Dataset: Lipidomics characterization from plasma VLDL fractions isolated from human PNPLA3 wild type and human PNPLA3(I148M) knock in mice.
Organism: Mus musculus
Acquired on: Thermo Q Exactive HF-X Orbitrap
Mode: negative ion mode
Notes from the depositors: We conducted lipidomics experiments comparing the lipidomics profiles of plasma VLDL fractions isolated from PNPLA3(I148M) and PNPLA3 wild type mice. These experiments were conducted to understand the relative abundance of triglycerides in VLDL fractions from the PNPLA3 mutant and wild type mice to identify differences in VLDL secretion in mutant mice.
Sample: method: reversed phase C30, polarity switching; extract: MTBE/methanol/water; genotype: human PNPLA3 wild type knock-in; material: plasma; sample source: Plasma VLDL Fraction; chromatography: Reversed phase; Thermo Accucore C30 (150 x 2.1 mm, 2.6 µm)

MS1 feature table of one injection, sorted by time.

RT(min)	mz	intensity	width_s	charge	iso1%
3.15	623.3438	1.1e5	15	-	-
3.15	225.0031	1.0e5	40	-	-
3.15	632.8833	8.4e4	23	-	-
3.15	299.0979	8.2e4	21	-	-
3.15	455.1516	7.5e4	14	-	-
3.15	607.8523	7.3e4	22	-	-
3.17	312.0429	2.0e5	27	-	-
3.17	383.0803	1.5e5	14	-	-
3.17	670.2902	1.1e5	15	-	-
3.18	588.9006	2.8e5	34	-	-
3.18	548.9482	8.6e4	36	-	-
3.18	330.1120	7.6e4	11	-	-
3.21	248.9449	1.9e5	21	-	-
3.21	623.8650	8.5e4	20	-	-
3.23	244.0553	1.2e5	19	-	-
3.23	486.3419	7.1e4	4	-	-
3.26	371.8766	1.2e5	25	-	-
3.26	316.0961	1.2e5	28	-	-
3.27	233.9308	3.0e5	4	-	-
3.27	348.8597	3.0e5	7	-	-
3.27	624.8591	1.5e5	25	-	-
3.27	236.9299	1.4e5	10	-	-
3.27	362.8763	1.1e5	9	-	-
3.27	227.9066	1.1e5	22	-	-
3.27	214.8793	9.3e4	6	-	-
3.27	248.8309	7.3e4	10	-	-
3.32	513.3695	2.2e5	10	1	29
3.32	641.3790	1.2e5	11	1	51
3.32	636.8784	8.1e4	18	-	-
3.32	571.8937	7.6e4	14	-	-
3.33	248.9495	1.7e5	27	-	-
3.37	506.3257	2.8e5	12	-	-
3.37	634.3352	1.2e5	12	-	-
3.38	561.8786	8.8e4	42	-	-
3.44	249.9639	7.9e4	13	-	-
3.49	484.3326	1.6e5	9	-	-
3.50	248.7297	1.1e5	14	-	-
3.50	249.2139	7.3e4	14	-	-
3.53	224.9984	9.4e4	15	-	-
3.55	249.0018	1.7e5	7	-	-
3.55	728.4370	1.1e5	14	-	-
3.55	390.8220	7.4e4	141	-	-
3.58	225.0014	8.7e4	9	-	-
3.58	249.0097	8.0e4	6	-	-
3.63	248.9409	1.8e5	6	-	-
3.64	350.2707	2.1e5	10	-	-
3.64	592.3633	1.5e5	11	1	35
3.66	347.8759	1.4e5	116	-	-
3.67	248.9448	2.2e5	16	-	-
3.67	249.2136	7.5e4	11	-	-
3.72	248.9974	1.9e5	114	-	-
3.72	339.2335	1.6e5	10	1	34
3.73	249.0063	2.3e5	16	-	-
3.73	446.9065	8.3e4	90	-	-
3.77	680.4158	1.6e5	19	1	40
3.79	526.3522	2.4e5	11	1	30
3.79	225.8972	9.2e4	4	-	-
3.85	380.9312	9.1e4	77	-	-
3.92	248.8964	2.9e5	3	-	-
3.92	248.9388	1.9e5	22	-	-
3.97	249.0506	2.4e5	4	-	-
3.97	248.8300	8.6e4	40	-	-
3.97	250.9807	8.2e4	67	-	-
4.00	212.9648	7.2e4	88	-	-
4.01	248.9495	1.8e5	27	-	-
4.03	552.3682	1.6e5	11	1	34
4.04	248.9538	2.5e5	5	-	-
4.04	249.0057	2.1e5	7	-	-
4.13	248.9440	2.0e5	7	-	-
4.18	226.9656	7.5e4	56	-	-
4.19	248.9401	2.3e5	12	-	-
4.21	236.9296	9.4e4	18	-	-
4.22	248.9495	1.8e5	36	-	-
4.22	224.9981	1.1e5	10	-	-
4.22	248.7307	1.1e5	49	-	-
4.28	338.2709	2.1e5	7	-	-
4.34	327.2335	1.6e5	8	-	-
4.37	346.9969	7.1e4	29	-	-
4.39	249.0022	2.0e5	11	-	-
4.40	224.9963	1.1e5	10	-	-
4.42	369.8786	2.5e5	222	-	-
4.42	224.8034	8.5e4	98	-	-
4.43	508.3415	7.6e4	14	-	-
4.49	249.0064	2.1e5	5	-	-
4.55	326.2704	1.1e5	12	-	-
4.58	249.0022	1.9e5	14	-	-
4.64	339.9045	1.9e5	247	-	-
4.69	480.3103	1.3e5	10	-	-
4.71	694.4316	1.7e5	12	1	43
4.73	303.2335	1.1e5	10	-	-
4.73	426.8865	9.1e4	25	-	-
4.74	548.8829	9.1e4	27	-	-
4.80	224.9978	1.1e5	56	-	-
4.82	236.9295	1.3e5	4	-	-
4.82	227.9064	9.7e4	6	-	-
4.83	688.7870	9.2e4	23	-	-
4.85	640.8104	1.5e5	24	-	-
4.85	602.8544	1.4e5	28	-	-
4.85	355.0875	9.1e4	12	-	-
4.86	312.0428	2.3e5	19	-	-
4.86	371.1191	2.2e5	19	-	-
4.86	249.0021	2.0e5	12	-	-
4.86	704.3384	1.1e5	12	-	-
4.86	514.9219	1.1e5	32	-	-
4.86	372.1140	1.1e5	16	-	-
4.86	224.9946	1.1e5	23	-	-
4.86	249.9639	1.0e5	14	-	-
4.86	621.8683	9.9e4	28	-	-
4.86	670.8391	8.5e4	21	-	-
4.86	548.9481	7.3e4	38	-	-
4.88	656.8231	2.3e5	23	-	-
4.88	265.0715	2.1e5	22	-	-
4.88	383.0802	1.6e5	10	-	-
4.88	267.0681	1.1e5	16	-	-
4.88	632.8834	8.6e4	32	-	-
4.88	272.0507	8.4e4	25	-	-
4.88	612.8397	8.0e4	23	-	-
4.88	698.3218	7.4e4	5	-	-
4.89	574.8848	2.7e5	28	-	-
4.89	582.9093	1.5e5	26	-	-
4.89	642.8074	1.5e5	24	-	-
4.89	616.8709	1.3e5	28	-	-
4.89	651.3750	9.1e4	10	-	-
4.89	600.9193	8.9e4	28	-	-
4.91	568.3106	1.6e5	9	-	-
4.91	1091.7270	1.1e5	7	-	-
4.91	668.8416	1.1e5	32	-	-
4.91	343.1240	8.4e4	12	-	-
4.91	605.8553	8.2e4	10	-	-
4.91	249.2140	8.0e4	23	-	-
4.91	369.1031	7.8e4	10	-	-
4.92	536.9295	2.4e5	24	-	-
4.92	248.9495	2.0e5	33	-	-
4.92	638.8135	1.5e5	12	-	-
4.92	554.9395	1.2e5	14	-	-
4.92	590.8980	1.1e5	50	-	-
4.92	585.9095	9.8e4	21	-	-
4.92	558.3344	9.2e4	10	-	-
4.94	522.9102	8.1e4	65	-	-
4.94	396.8915	7.8e4	20	-	-
4.97	652.8290	2.1e5	27	-	-
4.97	424.8887	1.8e5	36	-	-
4.97	587.9069	1.0e5	30	-	-
4.97	561.8787	8.7e4	60	-	-
4.97	490.8589	7.7e4	67	-	-
4.97	262.9897	7.3e4	13	-	-
4.98	249.0059	2.2e5	10	-	-
4.98	634.8807	1.1e5	32	-	-
4.98	480.9607	7.2e4	22	-	-
5.00	212.9790	8.5e4	95	-	-
5.01	248.9451	2.2e5	9	-	-
5.01	492.8562	8.7e4	116	-	-
5.03	604.8520	3.1e5	28	-	-
5.03	654.8260	2.5e5	26	-	-
5.03	568.8933	1.9e5	28	-	-
5.03	588.8354	8.7e4	42	-	-
5.03	636.8779	8.6e4	33	-	-
5.03	542.8537	8.1e4	21	-	-
5.03	644.8046	7.8e4	23	-	-
5.03	494.8531	7.2e4	51	-	-
5.04	251.0918	8.4e4	33	-	-
5.04	460.8922	7.6e4	59	-	-
5.04	508.8930	7.5e4	32	-	-
5.06	608.8463	3.1e5	27	-	-
5.06	550.9455	1.7e5	26	-	-
5.06	540.9241	1.2e5	24	-	-
5.06	534.9318	1.2e5	24	-	-
5.06	279.2336	9.7e4	10	-	-
5.06	556.8713	8.4e4	44	-	-
5.07	588.9006	2.8e5	41	-	-
5.07	538.9267	2.1e5	31	-	-
5.07	552.9428	1.6e5	29	-	-
5.07	658.8203	1.6e5	23	-	-
5.07	624.8589	1.6e5	33	-	-
5.07	500.9067	1.3e5	40	-	-
5.07	690.7842	1.1e5	21	-	-
5.07	666.8449	7.4e4	18	-	-
5.09	610.8431	1.5e5	25	-	-
5.10	238.0080	1.4e5	100	-	-
5.12	248.9409	2.4e5	14	-	-
5.13	438.8080	7.5e4	33	-	-
5.15	392.8202	1.1e5	9	-	-
5.16	236.9298	8.3e4	25	-	-
5.22	249.0061	2.3e5	11	-	-
5.27	472.9115	7.5e4	14	-	-
5.28	249.1186	7.4e4	64	-	-
5.34	348.8575	1.0e5	26	-	-
5.36	248.8290	7.4e4	70	-	-
5.38	248.9413	2.2e5	13	-	-
5.40	250.9806	7.9e4	45	-	-
5.46	249.0019	1.8e5	14	-	-
5.46	226.9656	8.3e4	57	-	-
5.54	247.7946	7.7e4	33	-	-
5.55	248.9449	2.4e5	22	-	-
5.55	582.3783	1.1e5	15	-	-
5.55	230.9560	8.6e4	66	-	-
5.56	248.9538	3.4e5	9	-	-
5.56	248.9365	1.2e5	4	-	-
5.64	638.8127	8.4e4	33	-	-
5.66	542.8538	9.9e4	12	-	-
